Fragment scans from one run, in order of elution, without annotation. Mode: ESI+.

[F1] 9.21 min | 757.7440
strong (>30%): 100.113 757.742
medium (5-30%): 697.589
weak (<5%): 83.087 337.240 338.245

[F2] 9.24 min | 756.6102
strong (>30%): 756.605
medium (5-30%): 337.240 696.586
weak (<5%): 100.113 397.290 416.308

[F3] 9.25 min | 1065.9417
strong (>30%): 391.284 640.629
medium (5-30%): 149.024 279.155 310.316 408.299 669.635 675.663 1048.865
weak (<5%): 167.033 282.276 282.287 308.297 818.599 1048.908

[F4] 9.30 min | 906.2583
strong (>30%): 429.088 906.257
medium (5-30%): 221.084 281.051 341.018 355.070
weak (<5%): 147.065 207.032 266.999 295.103 369.122 400.984 415.037 489.055 503.107 577.127 651.143 889.233 903.363

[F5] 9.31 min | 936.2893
strong (>30%): 936.288
medium (5-30%): 919.731
weak (<5%): 575.504 577.514 599.503 637.490 639.491 663.500 793.611 918.726

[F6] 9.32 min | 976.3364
strong (>30%): 976.333
medium (5-30%): 88.112
weak (<5%): 88.077 793.682 809.640 872.549 894.735 911.477 914.527 915.509 916.122 916.433 916.566 916.579 923.514 946.263 973.540

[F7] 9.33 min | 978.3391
strong (>30%): 978.334
medium (5-30%): 88.113 893.707
weak (<5%): 88.076 89.118 184.078 468.355 534.354 808.572 835.663 862.599 893.556 893.738 913.491 915.453 916.680 917.269 918.480 918.544 919.744 920.726 948.322 961.747 961.792 974.985 975.501

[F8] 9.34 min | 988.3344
strong (>30%): 988.341
medium (5-30%): 100.113 893.519 907.529
weak (<5%): 88.110 97.074 341.020 430.988 445.366 621.026 643.476 655.267 685.501 793.634 805.485 833.486 851.503 875.328 906.727 910.541 923.539 923.569 925.516 925.570 928.135 928.540 928.604 953.597 953.611 953.783 971.627

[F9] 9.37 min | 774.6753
strong (>30%): 774.672
medium (5-30%): 88.113
weak (<5%): 184.072 479.412 518.485 573.488 689.572 756.549 756.720

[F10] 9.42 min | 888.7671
strong (>30%): 589.482 615.498 871.737 888.759
medium (5-30%): 277.216 575.501 577.518 591.499

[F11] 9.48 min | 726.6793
strong (>30%): 88.113 453.396 467.408 481.424 509.455
medium (5-30%): 383.317 439.367 495.446 523.467 537.471 537.497 691.655 709.514
weak (<5%): 109.104 183.174 369.353 439.386 440.388 611.539 628.550

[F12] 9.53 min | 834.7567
strong (>30%): 834.748
medium (5-30%): 88.113 575.504 603.535
weak (<5%): 88.076 521.456 547.472 549.487 577.518 817.692

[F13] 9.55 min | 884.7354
strong (>30%): 575.503 884.743
medium (5-30%): 573.487 867.704
weak (<5%): 88.113 102.128 313.272 549.486 571.474 577.521 597.491 599.502 601.516 611.466 625.518 849.700

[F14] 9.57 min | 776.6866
strong (>30%): 758.736 776.679
medium (5-30%): 264.269 479.409 502.494 503.411 575.501
weak (<5%): 88.114 477.394 505.424 520.509 522.523 591.355

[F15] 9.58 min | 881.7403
strong (>30%): 881.728
medium (5-30%): 796.650
weak (<5%): 59.064 491.394 576.510 577.508 587.506 596.455 799.647 821.581 846.658 864.685 864.734

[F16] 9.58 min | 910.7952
strong (>30%): 599.504 601.518 893.723
medium (5-30%): 575.502 597.481 611.467 613.487 623.502 875.716
weak (<5%): 88.113 339.288 603.533 615.493 625.516

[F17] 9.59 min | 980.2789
strong (>30%): 980.276
medium (5-30%): 221.084 281.051 341.018 355.071 429.089 503.107
weak (<5%): 147.065 207.033 266.999 295.103 369.120 400.987 415.037 725.160 963.250 963.726 977.147

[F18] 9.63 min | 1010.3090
strong (>30%): 1010.303
medium (5-30%): 845.670 925.781
weak (<5%): 102.126 795.667 822.661

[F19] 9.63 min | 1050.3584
strong (>30%): 1050.369
medium (5-30%): 88.113 184.074 793.657 795.649 822.660 822.703 955.489 1006.619
weak (<5%): 768.629 795.687 937.566 1006.586

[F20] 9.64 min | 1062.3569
strong (>30%): 1062.359
medium (5-30%): 100.113 821.670 981.544
weak (<5%): 83.088 184.076 795.609 795.675 796.620 821.627 822.641 822.671 898.660 898.695 963.698 963.731 963.759 977.663 1002.479 1002.638

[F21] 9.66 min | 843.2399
strong (>30%): 545.457 546.457 599.506 600.506 826.694
medium (5-30%): 543.439 544.445 547.472 548.478 571.474 572.475 573.483 597.481 601.520 602.534 808.681 825.692 843.241
weak (<5%): 263.234 355.064 549.492 574.488 598.479

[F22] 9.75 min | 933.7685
strong (>30%): 933.757
medium (5-30%): 847.678 848.679 873.690 875.691
weak (<5%): 59.063 771.637 772.652 930.702

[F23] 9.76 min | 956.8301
strong (>30%): 874.693 956.816
medium (5-30%): 88.113
weak (<5%): 745.616 871.654 873.695 898.697 898.743 921.766 939.705 939.769 947.718

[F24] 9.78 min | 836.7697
strong (>30%): 836.760
medium (5-30%): 88.113 549.486 577.519
weak (<5%): 88.076 523.472 551.507 563.472 575.509 605.548 819.703

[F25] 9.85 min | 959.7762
strong (>30%): 874.695 899.669 959.785
medium (5-30%): 901.714
weak (<5%): 59.063 88.112 519.441 825.687 900.664 901.679 956.668

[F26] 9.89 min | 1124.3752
strong (>30%): 1124.376
medium (5-30%): 88.113 899.736

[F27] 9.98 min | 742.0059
strong (>30%): 742.007
medium (5-30%): 577.850 659.933
weak (<5%): 576.848

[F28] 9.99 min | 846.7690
strong (>30%): 547.468 548.474 549.482 550.492 551.494 572.475 573.479 574.489 575.496 577.511 601.509 829.717
medium (5-30%): 243.209 261.221 262.224 313.272 314.275 523.470 524.473 525.480 545.455 546.460 552.502 553.508 571.471 576.507 600.504 602.518 603.527 604.534 605.542 759.578 811.706
weak (<5%): 244.216 339.292 599.509

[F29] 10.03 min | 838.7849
strong (>30%): 838.781
medium (5-30%): 88.113 551.506
weak (<5%): 565.466 579.546 761.492 761.522 773.546 791.557

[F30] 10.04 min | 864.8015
strong (>30%): 88.113 864.792
medium (5-30%): 577.518
weak (<5%): 549.487 551.499 584.469 605.550 847.743

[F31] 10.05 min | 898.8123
strong (>30%): 598.491 599.497 600.507 601.511 602.522 603.525 881.750
medium (5-30%): 261.221 575.497 576.506 577.511 597.488 624.505 625.513 627.525 863.739 895.895
weak (<5%): 262.225 263.235 337.274 338.277 339.288 340.294 574.490 604.540 605.540 626.522

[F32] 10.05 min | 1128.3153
strong (>30%): 1128.315
medium (5-30%): 355.071 429.089
weak (<5%): 207.034 221.084 281.051 295.103 341.018 369.123 415.038 503.105 577.129 651.138 1095.255 1111.291

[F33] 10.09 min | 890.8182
strong (>30%): 88.113 890.808
medium (5-30%): 575.502 577.518 603.533
weak (<5%): 617.509 873.750

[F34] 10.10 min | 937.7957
strong (>30%): 937.793
medium (5-30%): 59.063 852.709
weak (<5%): 855.715 877.710

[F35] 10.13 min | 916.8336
strong (>30%): 88.113 916.826
medium (5-30%): 603.532
weak (<5%): 601.513 605.550 899.767 913.900

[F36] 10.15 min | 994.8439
strong (>30%): 994.851
medium (5-30%): 88.113 429.372 430.380 445.366 517.482
weak (<5%): 89.117 116.143 446.374 533.484 917.657 977.649 977.679

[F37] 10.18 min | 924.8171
strong (>30%): 601.516 602.521 603.526 604.538 605.540 625.511 626.521 627.526 907.765
medium (5-30%): 203.179 269.226 287.237 288.240 339.289 340.294 429.373 575.503 576.505 577.509 600.508 623.502 624.506 650.518 651.525 889.755
weak (<5%): 204.185 270.230 313.258 314.261 337.273 338.277 341.297 445.367 599.506 629.544

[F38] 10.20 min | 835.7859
strong (>30%): 536.475 537.487 538.491 550.490 561.487 562.490 564.506 575.502 576.506
medium (5-30%): 535.472 547.472 548.475 549.486 563.501 578.520 589.516 590.521 818.735
weak (<5%): 577.520 604.539

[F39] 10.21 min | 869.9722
strong (>30%): 88.113 572.577 573.489 576.497 782.526 782.577 852.726 852.803
medium (5-30%): 89.116 184.072 554.498 588.590 599.494

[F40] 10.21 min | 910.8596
strong (>30%): 589.520 611.503 892.850 893.761
medium (5-30%): 264.270 287.238 339.290 563.503 575.504 577.520 587.505 591.537 599.500 601.517 612.607 613.521 623.503 625.519 637.517 651.534
weak (<5%): 203.180 262.254 269.229 313.261 325.274 327.290 337.273 603.530 606.618 615.539 630.620 875.757

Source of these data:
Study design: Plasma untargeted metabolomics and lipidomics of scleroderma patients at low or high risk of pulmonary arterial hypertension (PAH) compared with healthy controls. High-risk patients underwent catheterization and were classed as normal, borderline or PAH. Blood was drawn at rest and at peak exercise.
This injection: run type: pooled QC; method: reversed-phase LC-MS, positive mode, QTOF
Study: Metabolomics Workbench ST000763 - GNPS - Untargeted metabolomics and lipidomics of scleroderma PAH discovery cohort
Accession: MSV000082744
